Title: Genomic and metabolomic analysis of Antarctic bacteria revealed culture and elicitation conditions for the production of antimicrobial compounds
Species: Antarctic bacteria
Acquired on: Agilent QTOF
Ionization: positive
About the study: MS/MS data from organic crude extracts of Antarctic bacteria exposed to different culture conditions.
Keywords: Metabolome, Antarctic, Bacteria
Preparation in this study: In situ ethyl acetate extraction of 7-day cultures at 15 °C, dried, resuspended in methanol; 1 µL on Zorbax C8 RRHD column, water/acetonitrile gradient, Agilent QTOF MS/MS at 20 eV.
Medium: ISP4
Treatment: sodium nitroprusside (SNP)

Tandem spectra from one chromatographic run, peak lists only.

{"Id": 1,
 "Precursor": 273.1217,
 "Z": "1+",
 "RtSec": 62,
 "mz_values": [273.1233, 115.9576, 202.9590, 237.0764, 152.0515, 72.0783, 255.1064, 160.0372, 246.1212, 58.0659, 212.0485, 156.0389, 235.0998, 230.1006, 258.8891, 228.9377, 71.0545, 81.0862],
 "intensity_values": [100, 10, 9, 8, 8, 6, 5, 5, 4, 4, 4, 3, 3, 2, 2, 1, 1, 1]}

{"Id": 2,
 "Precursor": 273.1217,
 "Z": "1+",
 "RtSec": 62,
 "mz_values": [66.0335, 57.0669, 182.0902, 105.0325, 137.0584, 71.0471, 96.9404, 166.0612, 108.0425, 183.0871, 85.0275, 146.1043, 196.0874, 195.0907, 168.9151, 61.0254, 58.0633, 243.0703, 107.0595, 51.9388, 209.1282, 168.0712],
 "intensity_values": [100, 98, 96, 94, 79, 69, 64, 63, 63, 59, 52, 51, 50, 47, 47, 40, 36, 34, 34, 31, 29, 28]}

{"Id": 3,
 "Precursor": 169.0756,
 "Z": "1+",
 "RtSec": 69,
 "mz_values": [109.0599, 144.0930, 51.9366, 65.0373, 58.0619, 123.0736, 97.9614, 140.8895, 135.0414, 115.0477, 67.9327, 137.0515],
 "intensity_values": [100, 98, 75, 73, 55, 46, 40, 37, 34, 22, 20, 16]}

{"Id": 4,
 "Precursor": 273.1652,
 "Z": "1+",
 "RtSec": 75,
 "mz_values": [273.1682, 55.0180, 58.0648, 192.1200, 245.0942, 140.0006, 171.0547, 218.1513, 159.0842, 102.0964, 143.0719, 162.0542, 211.0509, 232.1024, 207.1455, 145.0910, 99.0794, 121.0757, 227.1541, 262.1000, 209.1054],
 "intensity_values": [100, 4, 3, 3, 3, 3, 3, 3, 3, 3, 2, 2, 2, 2, 2, 2, 2, 2, 1, 1, 1]}

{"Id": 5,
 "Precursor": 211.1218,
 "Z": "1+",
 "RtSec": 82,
 "mz_values": [211.1249, 95.0817, 93.0684, 198.0860, 147.1127, 171.9166, 129.0864, 169.0859, 197.0556, 98.0537, 183.1148, 151.1066, 155.0863, 182.0838, 113.0599, 105.0811, 170.9338, 195.0471, 112.0483, 152.0307],
 "intensity_values": [100, 19, 15, 13, 10, 10, 9, 8, 6, 6, 5, 4, 4, 4, 3, 3, 2, 2, 2, 1]}

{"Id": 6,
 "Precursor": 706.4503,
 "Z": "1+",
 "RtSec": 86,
 "mz_values": [706.4543],
 "intensity_values": [100]}

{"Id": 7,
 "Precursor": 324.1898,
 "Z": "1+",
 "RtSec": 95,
 "mz_values": [324.1941, 289.1857, 291.1895, 307.2434, 300.1139, 297.1733, 290.1731, 227.0737, 207.0135, 59.0481, 149.0937, 238.1487, 273.1848, 135.1210, 227.1792, 184.9813, 117.0297, 185.1320, 272.1819, 69.0343, 309.2024, 107.0826],
 "intensity_values": [100, 19, 17, 16, 14, 12, 12, 11, 11, 11, 11, 9, 9, 9, 7, 6, 6, 6, 6, 5, 3, 3]}

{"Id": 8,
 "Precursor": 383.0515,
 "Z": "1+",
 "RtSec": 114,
 "mz_values": [105.0688, 383.0546, 367.2002, 311.1502, 265.1737, 102.0927, 300.0243, 338.2424, 237.1137, 341.4156, 101.0555, 293.1687, 135.0572, 311.1876, 367.2497, 181.0710, 274.1460, 113.0938, 175.1095],
 "intensity_values": [100, 61, 45, 34, 21, 21, 18, 18, 18, 16, 14, 14, 13, 9, 6, 5, 5, 5, 5]}

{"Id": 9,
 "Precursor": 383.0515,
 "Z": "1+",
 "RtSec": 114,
 "mz_values": [105.0695, 209.1180, 119.0510, 147.1185, 302.1474, 237.1206, 100.0743, 221.1522, 135.0582, 367.2192, 327.2857, 97.0260, 175.0834, 325.3431, 270.0693, 161.1324, 151.1283, 241.1181, 299.1783, 203.0967, 205.0924, 161.0909],
 "intensity_values": [100, 51, 50, 45, 41, 29, 29, 26, 25, 21, 20, 20, 19, 18, 17, 15, 15, 14, 14, 14, 13, 13]}

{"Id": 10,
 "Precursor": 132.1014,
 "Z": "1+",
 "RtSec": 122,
 "mz_values": [58.0597, 59.0674, 60.0750, 73.0218, 105.0620, 67.0476, 106.0661, 107.0409, 119.0815, 78.0331, 93.0603, 91.0475, 116.0597, 62.9221],
 "intensity_values": [100, 90, 69, 36, 15, 7, 6, 6, 6, 5, 5, 5, 4, 4]}

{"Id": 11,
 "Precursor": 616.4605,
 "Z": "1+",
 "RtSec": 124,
 "mz_values": [59.0459, 57.0295, 117.0861, 376.2527],
 "intensity_values": [100, 15, 13, 9]}

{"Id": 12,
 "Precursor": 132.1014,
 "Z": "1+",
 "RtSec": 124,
 "mz_values": [132.0984, 73.0247, 59.0692, 60.0758, 58.0625, 105.0675, 107.0444, 91.0479, 67.0492, 104.1022, 92.8953, 79.0495, 117.0629, 74.0285, 72.9581, 103.9497, 91.1203],
 "intensity_values": [100, 17, 9, 7, 5, 5, 4, 4, 4, 3, 3, 3, 3, 2, 1, 1, 1]}

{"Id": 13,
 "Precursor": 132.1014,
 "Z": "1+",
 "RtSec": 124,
 "mz_values": [132.0981, 59.0692, 58.0614, 77.0345, 73.0242, 60.0763, 105.0665, 67.0497, 93.0619, 58.0771, 79.0511, 117.0671, 116.0417, 61.0802, 116.9266, 97.0593, 107.0462, 62.9242, 90.8998, 55.0139, 91.0538, 74.0283],
 "intensity_values": [100, 82, 58, 36, 33, 31, 25, 15, 10, 9, 9, 8, 8, 7, 7, 6, 6, 6, 5, 5, 5, 4]}

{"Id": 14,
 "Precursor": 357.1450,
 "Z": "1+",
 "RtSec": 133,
 "mz_values": [170.0976, 198.1101, 214.2612, 124.0702, 242.2338, 171.1399, 137.1175, 256.1601, 125.1238, 296.1531, 146.0851, 172.9822, 283.1913],
 "intensity_values": [100, 90, 80, 65, 56, 55, 52, 51, 48, 42, 30, 27, 15]}

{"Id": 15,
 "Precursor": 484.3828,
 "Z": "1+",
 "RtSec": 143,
 "mz_values": [467.3585, 484.3885, 468.3618, 133.0822, 89.0623, 327.1973, 310.1883, 221.1320, 349.1773, 135.1033, 177.1145, 442.3303, 185.1980],
 "intensity_values": [100, 60, 40, 36, 29, 21, 18, 17, 11, 9, 8, 7, 5]}

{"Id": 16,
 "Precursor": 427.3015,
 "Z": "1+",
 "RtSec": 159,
 "mz_values": [69.0359, 91.0521, 220.0893, 159.1127, 85.1000, 232.0941, 99.0773, 172.0847, 149.1287, 86.1018, 182.0821, 168.0667, 274.1376],
 "intensity_values": [100, 55, 46, 46, 44, 37, 33, 27, 15, 15, 9, 8, 5]}

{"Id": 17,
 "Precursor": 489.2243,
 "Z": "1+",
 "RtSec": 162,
 "mz_values": [105.0685, 489.2182, 472.3751, 95.0894, 97.0620, 106.0699, 119.0466, 471.3745, 87.0404, 150.0819, 347.1807, 283.1620, 131.0805, 185.0959, 111.0425, 473.3691, 81.0295, 384.1539, 341.2992, 52.9609, 267.2737, 383.1451],
 "intensity_values": [100, 49, 22, 20, 19, 18, 17, 16, 15, 15, 14, 10, 10, 9, 8, 8, 7, 6, 6, 5, 5, 5]}

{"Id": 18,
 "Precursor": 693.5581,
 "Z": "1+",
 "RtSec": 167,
 "mz_values": [693.5639, 552.5030, 450.1553, 86.0924, 675.5139, 317.1290, 264.1569, 691.0070, 295.1093, 647.2558, 678.4102, 690.6060, 680.0065, 553.5279, 553.4954, 563.3718, 309.1966],
 "intensity_values": [100, 4, 2, 1, 1, 1, 1, 1, 1, 1, 1, 1, 1, 1, 1, 1, 1]}

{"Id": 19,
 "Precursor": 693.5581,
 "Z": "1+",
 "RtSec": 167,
 "mz_values": [693.5637, 552.5009, 59.0583, 551.5218, 95.0091, 237.0707, 371.2127, 74.0999, 317.2185, 101.0551, 95.0848, 570.3427, 577.3483, 391.2029, 639.3356, 420.2816, 441.1314, 387.4075, 553.5074, 258.0999, 249.0794, 462.2724],
 "intensity_values": [100, 6, 3, 2, 2, 2, 2, 1, 1, 1, 1, 1, 1, 1, 1, 1, 1, 1, 1, 1, 1, 1]}

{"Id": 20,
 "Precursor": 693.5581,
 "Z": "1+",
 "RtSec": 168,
 "mz_values": [693.5648, 57.0684, 219.1782, 639.3427, 85.0972, 418.2210, 559.3613, 666.4158, 261.1041, 327.2812, 293.2060, 530.2832, 611.3886, 311.2972, 310.2792, 309.2814, 552.4960, 147.0912, 107.0844, 232.1513, 153.0869, 369.1583],
 "intensity_values": [100, 6, 6, 5, 4, 4, 4, 3, 3, 3, 3, 3, 3, 3, 3, 3, 3, 3, 3, 2, 2, 2]}

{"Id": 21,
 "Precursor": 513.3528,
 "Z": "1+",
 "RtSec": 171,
 "mz_values": [513.3506, 183.0930, 386.2321, 267.2628, 497.3365, 496.3972, 455.3299, 341.2948, 403.2887, 407.2917, 496.3347, 387.2571],
 "intensity_values": [100, 13, 11, 6, 6, 5, 4, 3, 3, 2, 2, 1]}

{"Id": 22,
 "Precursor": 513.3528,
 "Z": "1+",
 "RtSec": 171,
 "mz_values": [513.3542, 400.3247, 73.0299, 266.1999, 481.3221, 383.1988, 391.3226, 448.2131, 496.3656, 307.0910, 133.0832, 113.0940, 192.8189, 199.1101, 208.1048, 480.2515, 134.0351],
 "intensity_values": [100, 12, 11, 10, 8, 6, 5, 4, 4, 4, 4, 3, 3, 2, 2, 1, 1]}

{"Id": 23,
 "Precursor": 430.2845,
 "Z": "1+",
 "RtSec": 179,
 "mz_values": [211.0759, 212.0780, 99.0799, 398.2629, 187.1440, 257.2237, 151.0385, 400.2726, 57.0673, 182.0769, 399.2741, 155.0819, 401.2708, 71.0493, 413.3433, 251.1052, 239.1098, 55.0576, 147.1172, 311.2794],
 "intensity_values": [100, 19, 14, 13, 11, 9, 9, 8, 8, 8, 7, 6, 5, 5, 5, 5, 4, 4, 4, 4]}

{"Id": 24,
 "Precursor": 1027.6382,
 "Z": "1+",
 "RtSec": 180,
 "mz_values": [1027.6378, 453.2062, 1021.8602, 312.2865, 1021.2533, 964.4985, 1025.4556, 469.2186, 849.6388, 1009.5729, 938.5534],
 "intensity_values": [100, 5, 4, 3, 3, 3, 2, 1, 1, 1, 1]}

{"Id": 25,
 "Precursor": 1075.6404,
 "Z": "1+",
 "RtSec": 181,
 "mz_values": [1075.6451, 929.5704, 769.4634, 1068.6639],
 "intensity_values": [100, 1, 1, 1]}

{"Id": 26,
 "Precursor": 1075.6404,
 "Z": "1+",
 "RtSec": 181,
 "mz_values": [1075.6422, 391.7830, 320.7501, 928.5486, 945.5697, 359.0567, 596.2772, 1006.7195, 928.5907, 882.5612, 660.2960, 600.2675, 1044.8392, 313.1297, 929.5844],
 "intensity_values": [100, 2, 1, 1, 1, 1, 1, 1, 1, 1, 1, 1, 1, 1, 1]}

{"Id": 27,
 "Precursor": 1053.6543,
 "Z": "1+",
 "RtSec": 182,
 "mz_values": [1053.6605, 597.3086, 582.2827, 596.3090, 583.2891, 206.1105, 277.2161, 605.3201, 565.2891, 564.2649, 546.2627, 922.5513, 435.2127, 437.2204, 613.2480, 550.2784, 596.3516, 159.0898, 344.1882, 775.6745, 432.4399, 1036.6467],
 "intensity_values": [100, 30, 24, 20, 17, 14, 11, 9, 8, 8, 8, 7, 6, 6, 5, 4, 4, 4, 4, 4, 3, 2]}

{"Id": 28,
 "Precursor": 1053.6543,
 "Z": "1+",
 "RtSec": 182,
 "mz_values": [582.2921, 583.2870, 1053.6532, 597.3065, 596.3082, 86.0930, 98.0984, 564.2885, 584.2929, 318.1336, 598.3122, 355.0591, 565.2717, 661.3990, 907.5789, 483.2222, 660.4728, 527.2930, 59.0633, 173.1247, 417.2103, 1048.7256],
 "intensity_values": [100, 73, 67, 45, 44, 16, 15, 14, 12, 10, 10, 9, 8, 8, 8, 7, 6, 6, 6, 6, 6, 6]}

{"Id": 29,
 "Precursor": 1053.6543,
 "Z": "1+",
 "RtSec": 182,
 "mz_values": [582.2896, 596.2988, 583.2916, 583.3174, 318.1405, 597.3015, 564.2827, 221.0905, 537.2956, 389.2109, 403.2365, 554.2867, 537.2734, 86.0986, 339.3228, 290.1452, 578.2828, 646.4708, 105.0707, 417.2080, 579.2981, 643.3610],
 "intensity_values": [100, 65, 56, 46, 43, 31, 31, 29, 29, 28, 28, 27, 26, 25, 25, 25, 24, 24, 23, 23, 23, 21]}

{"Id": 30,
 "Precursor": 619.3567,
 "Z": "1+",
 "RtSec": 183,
 "mz_values": [619.3613, 105.0705, 249.1151, 85.0673, 391.1462, 392.1562, 499.3068, 83.0526, 575.4386, 250.1194, 508.1543, 93.0672, 209.1164, 585.4516, 564.0842, 330.1780, 335.1872, 507.3977],
 "intensity_values": [100, 4, 4, 3, 2, 2, 2, 1, 1, 1, 1, 1, 1, 1, 1, 1, 1, 1]}

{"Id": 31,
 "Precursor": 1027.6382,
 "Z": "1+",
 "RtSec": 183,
 "mz_values": [1027.6411, 305.1180, 485.1817, 781.5037, 179.0123],
 "intensity_values": [100, 3, 2, 2, 2]}

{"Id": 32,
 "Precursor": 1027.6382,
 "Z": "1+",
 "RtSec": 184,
 "mz_values": [1027.6454, 592.2149, 434.2684, 1009.5961, 193.1268, 603.6635, 403.1922, 198.0773, 509.4092, 543.1666, 548.6266, 881.5459, 942.4255, 657.4929, 1022.4915, 432.0892, 814.6017, 863.6103, 289.2348, 718.0483, 1022.9559],
 "intensity_values": [100, 12, 7, 5, 5, 4, 3, 3, 3, 3, 3, 2, 2, 2, 2, 2, 2, 1, 1, 1, 1]}

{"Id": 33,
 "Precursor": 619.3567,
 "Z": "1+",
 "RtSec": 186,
 "mz_values": [619.3588, 291.7274, 353.3529, 311.0738, 74.0708, 391.2006, 271.2551, 347.1392, 433.2603, 238.1006, 321.2339, 382.2519, 291.7617, 317.1752, 592.3481],
 "intensity_values": [100, 54, 36, 34, 25, 25, 18, 16, 16, 14, 13, 8, 5, 4, 3]}

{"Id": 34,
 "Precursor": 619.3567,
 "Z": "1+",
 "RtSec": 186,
 "mz_values": [619.3640, 391.2046, 101.0968, 409.2833, 392.2026, 205.1004, 313.7457, 293.2040, 378.1821, 515.3235, 283.1770, 279.1219, 233.1499, 73.0858, 100.0728, 177.1237, 119.0575, 387.2475, 369.2432, 479.3796, 604.5624, 221.1416],
 "intensity_values": [100, 62, 34, 34, 29, 26, 26, 25, 22, 20, 19, 18, 17, 17, 14, 13, 12, 12, 10, 10, 10, 9]}

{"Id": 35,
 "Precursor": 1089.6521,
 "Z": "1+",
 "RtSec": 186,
 "mz_values": [1089.6638, 942.6160],
 "intensity_values": [100, 1]}

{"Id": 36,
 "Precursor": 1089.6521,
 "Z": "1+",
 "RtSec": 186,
 "mz_values": [1089.6628, 398.1704],
 "intensity_values": [100, 1]}

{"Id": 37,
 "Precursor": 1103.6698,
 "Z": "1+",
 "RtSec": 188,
 "mz_values": [1103.6775, 793.3416, 58.0769, 356.1929, 1101.6047],
 "intensity_values": [100, 2, 1, 1, 1]}

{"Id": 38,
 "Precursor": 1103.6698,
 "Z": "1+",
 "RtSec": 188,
 "mz_values": [1103.6781, 807.3642, 957.5901],
 "intensity_values": [100, 1, 1]}

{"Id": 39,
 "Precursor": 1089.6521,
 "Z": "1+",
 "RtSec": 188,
 "mz_values": [1089.6553, 1074.5405, 1083.9438, 1083.6592, 1086.7343, 1083.7502],
 "intensity_values": [100, 11, 4, 3, 2, 2]}

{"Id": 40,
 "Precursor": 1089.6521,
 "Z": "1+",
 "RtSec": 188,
 "mz_values": [1089.6532, 399.1616, 223.1526, 704.3229, 379.7822, 582.3009, 1083.1442, 532.5872, 535.2477, 57.0720, 583.2942],
 "intensity_values": [100, 15, 9, 9, 7, 4, 2, 2, 2, 2, 2]}

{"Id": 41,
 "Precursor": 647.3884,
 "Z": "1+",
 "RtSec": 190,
 "mz_values": [647.3945, 249.1036, 644.3651, 645.1918],
 "intensity_values": [100, 1, 1, 1]}

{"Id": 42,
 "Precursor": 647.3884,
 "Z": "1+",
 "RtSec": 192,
 "mz_values": [647.3945, 391.2099, 644.8920, 214.9744, 392.2139, 321.2434, 307.6965, 477.4148],
 "intensity_values": [100, 7, 5, 3, 3, 2, 1, 1]}

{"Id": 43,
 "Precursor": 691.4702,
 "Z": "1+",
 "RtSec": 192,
 "mz_values": [435.2337, 691.4717, 436.2384],
 "intensity_values": [100, 78, 19]}

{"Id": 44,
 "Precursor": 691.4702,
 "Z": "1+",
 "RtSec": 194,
 "mz_values": [691.4765, 435.2348, 437.2296, 189.0063, 74.0205, 684.5324, 436.2177, 591.4144, 688.8635],
 "intensity_values": [100, 17, 2, 2, 2, 2, 1, 1, 1]}

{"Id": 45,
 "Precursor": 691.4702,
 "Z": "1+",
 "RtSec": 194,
 "mz_values": [435.2343, 436.2407, 454.2480, 453.2432, 437.2343, 165.1308, 618.4684, 647.5209, 309.2758],
 "intensity_values": [100, 26, 11, 10, 7, 6, 5, 5, 4]}

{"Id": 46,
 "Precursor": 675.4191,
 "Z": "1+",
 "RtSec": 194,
 "mz_values": [675.4268, 675.7769],
 "intensity_values": [100, 1]}

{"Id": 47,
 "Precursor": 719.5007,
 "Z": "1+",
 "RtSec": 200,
 "mz_values": [435.2338, 719.5040, 436.2340, 437.2400],
 "intensity_values": [100, 36, 30, 5]}

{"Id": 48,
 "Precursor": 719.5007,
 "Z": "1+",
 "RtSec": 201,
 "mz_values": [435.2348, 436.2369, 437.2371],
 "intensity_values": [100, 23, 4]}

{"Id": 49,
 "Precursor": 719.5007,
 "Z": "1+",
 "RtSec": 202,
 "mz_values": [719.5060, 435.2341, 436.2376, 714.0496, 574.4526],
 "intensity_values": [100, 18, 5, 1, 1]}

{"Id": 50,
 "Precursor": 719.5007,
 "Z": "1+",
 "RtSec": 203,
 "mz_values": [719.5070, 435.2334, 436.2343, 437.2449, 60.0570],
 "intensity_values": [100, 72, 16, 3, 3]}

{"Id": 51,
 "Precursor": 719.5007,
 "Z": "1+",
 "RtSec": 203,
 "mz_values": [435.2346, 436.2350, 453.2412, 437.2403],
 "intensity_values": [100, 28, 5, 4]}

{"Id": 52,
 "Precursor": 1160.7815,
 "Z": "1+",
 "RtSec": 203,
 "mz_values": [1160.7865, 1114.7588, 649.3868, 1153.6663, 1153.5018, 592.4325],
 "intensity_values": [100, 2, 1, 1, 1, 1]}

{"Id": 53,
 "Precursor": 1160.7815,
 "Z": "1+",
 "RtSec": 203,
 "mz_values": [1160.7882, 1155.8754, 923.6979, 81.0330, 692.4006, 1122.1545, 368.2090, 542.4246, 984.8637, 995.6904, 1154.0891, 1012.7510, 398.1595],
 "intensity_values": [100, 3, 3, 3, 3, 1, 1, 1, 1, 1, 1, 1, 1]}

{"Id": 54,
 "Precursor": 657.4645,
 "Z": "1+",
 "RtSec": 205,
 "mz_values": [657.4669, 317.1749, 317.1885, 131.0687, 318.1690, 323.1045, 601.3954, 483.4702, 577.2979, 318.2973, 605.3795, 460.3395],
 "intensity_values": [100, 8, 5, 5, 5, 4, 4, 4, 3, 3, 3, 2]}

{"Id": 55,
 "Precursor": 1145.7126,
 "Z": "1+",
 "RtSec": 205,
 "mz_values": [1145.7168, 373.4140, 999.6545],
 "intensity_values": [100, 3, 2]}

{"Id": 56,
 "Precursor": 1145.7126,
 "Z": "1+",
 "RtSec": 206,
 "mz_values": [1145.7156, 1038.8088, 455.1957, 943.6382, 612.9491, 923.7508, 790.5967, 1100.4573, 838.5817, 1030.5221, 890.3344, 1139.9193, 1139.3588, 875.4163, 777.8606],
 "intensity_values": [100, 19, 8, 6, 6, 5, 5, 4, 4, 4, 4, 3, 3, 3, 2]}

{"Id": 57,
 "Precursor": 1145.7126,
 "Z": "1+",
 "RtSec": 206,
 "mz_values": [1145.7264, 85.0986, 876.5653, 89.0569, 587.2639, 411.2300, 965.6326, 763.5040, 354.1973, 980.6364, 312.1349, 362.3785, 58.0632, 591.4736, 73.0633, 935.2521, 971.4868, 57.0317, 765.4720, 271.2650, 175.1347, 853.5626],
 "intensity_values": [100, 31, 22, 19, 18, 15, 14, 13, 12, 11, 11, 10, 10, 10, 9, 9, 9, 9, 9, 8, 8, 7]}

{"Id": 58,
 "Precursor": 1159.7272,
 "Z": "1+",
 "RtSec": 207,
 "mz_values": [1159.7372, 301.1089, 1157.0082, 933.6994, 1013.6796, 1152.8685, 470.2567, 698.5632, 1155.2296, 1156.4899, 1154.3365],
 "intensity_values": [100, 4, 4, 3, 2, 2, 1, 1, 1, 1, 1]}

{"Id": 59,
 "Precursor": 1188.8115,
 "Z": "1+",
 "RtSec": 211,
 "mz_values": [1188.8228, 795.6379, 1145.2040, 490.3030, 389.2499, 347.3136, 969.1395, 278.0248, 712.0890, 747.0731, 316.8510, 620.0586],
 "intensity_values": [100, 1, 1, 1, 1, 1, 1, 1, 1, 1, 1, 1]}

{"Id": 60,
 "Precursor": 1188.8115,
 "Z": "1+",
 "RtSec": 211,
 "mz_values": [1188.8212, 1147.5524, 838.4697, 640.3342, 503.2713, 370.2143, 1145.7922, 1041.7820, 997.7217, 328.7653, 880.6533, 942.7150, 1022.5678],
 "intensity_values": [100, 1, 1, 1, 1, 1, 1, 1, 1, 1, 1, 1, 1]}

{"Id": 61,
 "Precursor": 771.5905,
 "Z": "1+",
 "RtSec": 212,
 "mz_values": [771.6016, 314.1115, 541.4126, 751.5653, 490.3460, 67.0529, 492.3840, 304.1404],
 "intensity_values": [100, 9, 9, 8, 7, 7, 3, 2]}

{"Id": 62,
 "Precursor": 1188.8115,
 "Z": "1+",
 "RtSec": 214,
 "mz_values": [1188.8185, 586.4229, 1145.3746, 1184.8585, 548.3113, 880.6841, 1182.5125, 1041.7318, 515.2784, 1143.1201],
 "intensity_values": [100, 4, 2, 2, 1, 1, 1, 1, 1, 1]}

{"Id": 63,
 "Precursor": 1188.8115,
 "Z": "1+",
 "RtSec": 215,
 "mz_values": [1188.8192, 59.0511, 614.3464, 407.7596, 518.2878, 592.3224, 507.2725, 995.7763, 877.7403, 1186.3435, 1180.9673, 1183.3806, 545.3712, 1181.6691, 966.1909, 691.5700, 457.2418],
 "intensity_values": [100, 4, 3, 3, 3, 2, 1, 1, 1, 1, 1, 1, 1, 1, 1, 1, 1]}
